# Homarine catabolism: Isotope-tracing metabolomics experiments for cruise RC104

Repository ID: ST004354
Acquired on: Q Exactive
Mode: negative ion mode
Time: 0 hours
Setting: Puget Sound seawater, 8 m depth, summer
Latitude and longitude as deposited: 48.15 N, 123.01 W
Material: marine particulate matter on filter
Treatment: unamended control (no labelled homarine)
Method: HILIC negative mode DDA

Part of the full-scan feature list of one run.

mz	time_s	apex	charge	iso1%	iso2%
211.7863	1290	1.2e4	-	-	-
211.2790	1292	4.7e4	-	-	-
212.1242	1292	1.9e4	-	-	-
127.0137	1292	1.6e4	-	-	-
196.0621	1292	1.6e4	-	-	-
275.9074	1292	1.4e4	-	-	-
123.9008	1294	2.1e4	-	-	-
215.9929	1294	2.0e4	-	-	-
262.4133	1295	1.8e4	-	-	-
265.9096	1295	1.8e4	-	-	-
192.0770	1296	1.3e4	-	-	-
112.0027	1296	1.2e4	-	-	-
298.9031	1296	1.2e4	-	-	-
61.0256	1298	1.8e4	-	-	-
123.0381	1298	1.4e4	-	-	-
256.2359	1298	1.4e4	-	-	-
96.0190	1298	1.3e4	-	-	-
178.0724	1298	1.3e4	-	-	-
122.0235	1298	1.1e4	-	-	-
143.0450	1298	1.1e4	-	-	-
211.9113	1299	5.3e4	-	-	-
202.9396	1299	1.2e4	-	-	-
212.2358	1300	4.1e4	-	-	-
107.0367	1300	3.3e4	-	-	-
212.1323	1300	2.8e4	-	-	-
84.0441	1300	2.3e4	-	-	-
112.0503	1300	2.0e4	-	-	-
226.0726	1300	1.7e4	-	-	-
189.0409	1300	1.7e4	-	-	-
148.0617	1300	1.4e4	-	-	-
119.0476	1300	1.4e4	-	-	-
92.0128	1300	1.3e4	-	-	-
131.0432	1300	1.2e4	-	-	-
211.0619	1300	1.2e4	-	-	-
61.1150	1302	7.2e4	-	-	-
243.0994	1302	1.8e4	-	-	-
211.0730	1302	1.7e4	-	-	-
316.9011	1302	1.3e4	-	-	-
356.8937	1303	1.5e4	-	-	-
76.9967	1303	1.4e4	-	-	-
71.0125	1303	1.2e4	-	-	-
122.9663	1305	1.9e4	-	-	-
105.9346	1305	1.4e4	-	-	-
157.0104	1305	1.3e4	-	-	-
274.9444	1305	1.3e4	-	-	-
265.9095	1305	1.9e4	-	-	-
288.9576	1305	1.3e4	-	-	-
250.9627	1305	1.2e4	-	-	-
158.0157	1305	1.1e4	-	-	-
227.0572	1307	1.5e4	-	-	-
61.0266	1307	1.4e4	-	-	-
257.9211	1307	1.3e4	-	-	-
172.9693	1307	1.1e4	-	-	-
212.2379	1308	1.7e4	-	-	-
267.9019	1308	1.2e4	-	-	-
116.9582	1309	2.1e4	-	-	-
114.9850	1309	1.9e4	-	-	-
109.0030	1311	1.6e4	-	-	-
164.0648	1311	1.3e4	-	-	-
269.9015	1311	1.2e4	-	-	-
157.0106	1312	1.9e4	-	-	-
220.9158	1312	1.8e4	-	-	-
220.9439	1312	1.5e4	-	-	-
61.0061	1312	1.2e4	-	-	-
117.0908	1312	1.2e4	-	-	-
200.9529	1312	1.2e4	-	-	-
208.9491	1313	4.1e4	-	-	-
271.9003	1313	1.4e4	-	-	-
233.9059	1313	1.2e4	-	-	-
102.9872	1313	1.1e4	-	-	-
258.9438	1314	2.2e4	-	-	-
171.1381	1314	2.1e4	-	-	-
322.9180	1314	1.8e4	-	-	-
318.8858	1314	1.4e4	-	-	-
199.9376	1314	1.4e4	-	-	-
264.9101	1314	1.3e4	-	-	-
273.9247	1314	1.3e4	-	-	-
284.2671	1314	1.2e4	-	-	-
102.0183	1316	1.7e4	-	-	-
316.9009	1316	1.6e4	-	-	-
304.8860	1316	1.3e4	-	-	-
288.9576	1316	1.3e4	-	-	-
274.9216	1316	1.2e4	-	-	-
262.9012	1317	2.2e4	-	-	-
256.8902	1317	1.8e4	-	-	-
283.8796	1317	1.6e4	-	-	-
93.0444	1318	1.8e4	-	-	-
134.9846	1320	1.7e4	-	-	-
275.4091	1320	1.5e4	-	-	-
98.9477	1320	1.3e4	-	-	-
163.0503	1320	1.1e4	-	-	-
119.0431	1320	1.1e4	-	-	-
99.0550	1322	2.1e4	-	-	-
222.9142	1322	1.5e4	-	-	-
72.9917	1322	1.4e4	-	-	-
76.9967	1322	1.3e4	-	-	-
131.0432	1322	1.1e4	-	-	-
226.0726	1323	1.3e4	-	-	-
187.9298	1323	1.2e4	-	-	-
193.9722	1325	2.4e4	-	-	-
157.0105	1325	1.3e4	-	-	-
135.0381	1328	2.0e4	-	-	-
234.0990	1328	1.4e4	-	-	-
282.8974	1328	1.2e4	-	-	-
338.8958	1329	1.3e4	-	-	-
172.0699	1329	1.3e4	-	-	-
139.0613	1329	1.1e4	-	-	-
61.0169	1330	7.0e4	-	-	-
211.2787	1330	5.4e4	-	-	-
212.8743	1330	5.2e4	-	-	-
61.0360	1331	3.8e4	-	-	-
143.0702	1331	1.4e4	-	-	-
166.9514	1331	1.2e4	-	-	-
134.0540	1331	1.1e4	-	-	-
212.2359	1332	4.6e4	-	-	-
211.9113	1332	4.5e4	-	-	-
94.0397	1332	2.7e4	-	-	-
243.0995	1332	2.0e4	-	-	-
156.9384	1332	1.6e4	-	-	-
230.0678	1332	1.1e4	-	-	-
188.9534	1334	5.7e4	-	-	-
156.0556	1334	2.3e4	-	-	-
180.0404	1334	1.9e4	-	-	-
227.0571	1334	1.7e4	-	-	-
136.9782	1334	1.4e4	-	-	-
130.0497	1335	1.4e4	-	-	-
136.0140	1335	1.4e4	-	-	-
256.2359	1335	1.3e4	-	-	-
218.0678	1335	1.2e4	-	-	-
161.0458	1336	7.5e4	-	-	-
194.0562	1336	2.3e4	-	-	-
176.0819	1336	2.3e4	-	-	-
229.0838	1336	2.2e4	-	-	-
169.0509	1336	2.1e4	-	-	-
174.0411	1336	2.0e4	-	-	-
215.9929	1336	1.7e4	-	-	-
92.0128	1336	1.5e4	-	-	-
100.9979	1336	1.4e4	-	-	-
117.0193	1338	4.2e4	-	-	-
214.9329	1338	3.1e4	-	-	-
199.1695	1338	1.8e4	-	-	-
143.0351	1338	1.8e4	-	-	-
124.0585	1338	1.4e4	-	-	-
149.0821	1338	1.4e4	-	-	-
241.0838	1338	1.2e4	-	-	-
267.9021	1338	1.1e4	-	-	-
253.9022	1339	1.7e4	-	-	-
167.0451	1339	1.6e4	-	-	-
211.0617	1339	1.5e4	-	-	-
131.0431	1339	1.4e4	-	-	-
121.0031	1339	1.1e4	-	-	-
232.9237	1340	2.2e4	-	-	-
241.9226	1340	1.9e4	-	-	-
211.7864	1340	1.5e4	-	-	-
102.9874	1340	1.4e4	-	-	-
222.9141	1342	2.7e4	-	-	-
274.9089	1342	2.3e4	-	-	-
96.0315	1342	2.0e4	-	-	-
112.9979	1342	1.3e4	-	-	-
61.0360	1343	3.9e4	-	-	-
61.0255	1343	1.9e4	-	-	-
257.9470	1343	1.7e4	-	-	-
71.0125	1343	1.7e4	-	-	-
157.0859	1343	1.2e4	-	-	-
261.9128	1344	2.3e4	-	-	-
245.9133	1346	2.7e4	-	-	-
139.0137	1346	1.6e4	-	-	-
199.9563	1347	1.3e4	-	-	-
219.0888	1348	4.1e4	-	-	-
61.1153	1348	2.8e4	-	-	-
194.0562	1348	1.5e4	-	-	-
215.0928	1348	1.3e4	-	-	-
144.0191	1348	1.3e4	-	-	-
188.0932	1348	1.1e4	-	-	-
157.0107	1350	2.0e4	-	-	-
288.9576	1350	1.7e4	-	-	-
199.0729	1350	1.3e4	-	-	-
142.0610	1350	1.1e4	-	-	-
215.0675	1350	1.1e4	-	-	-
154.0247	1351	1.2e4	-	-	-
136.9782	1352	1.4e4	-	-	-
146.0964	1354	1.7e4	-	-	-
199.1694	1357	1.6e4	-	-	-
216.0755	1357	1.6e4	-	-	-
134.9846	1357	1.3e4	-	-	-
256.8901	1357	1.2e4	-	-	-
107.0366	1361	2.7e4	-	-	-
122.9663	1361	1.3e4	-	-	-
215.0568	1361	1.2e4	-	-	-
158.0156	1361	1.1e4	-	-	-
110.0362	1363	1.4e4	-	-	-
222.9142	1364	1.9e4	-	-	-
211.9117	1365	5.6e4	-	-	-
253.9019	1365	2.2e4	-	-	-
255.0995	1365	1.5e4	-	-	-
176.0650	1365	1.2e4	-	-	-
131.9967	1365	1.2e4	-	-	-
212.2361	1366	3.8e4	-	-	-
257.9470	1366	2.1e4	-	-	-
296.8973	1366	1.9e4	-	-	-
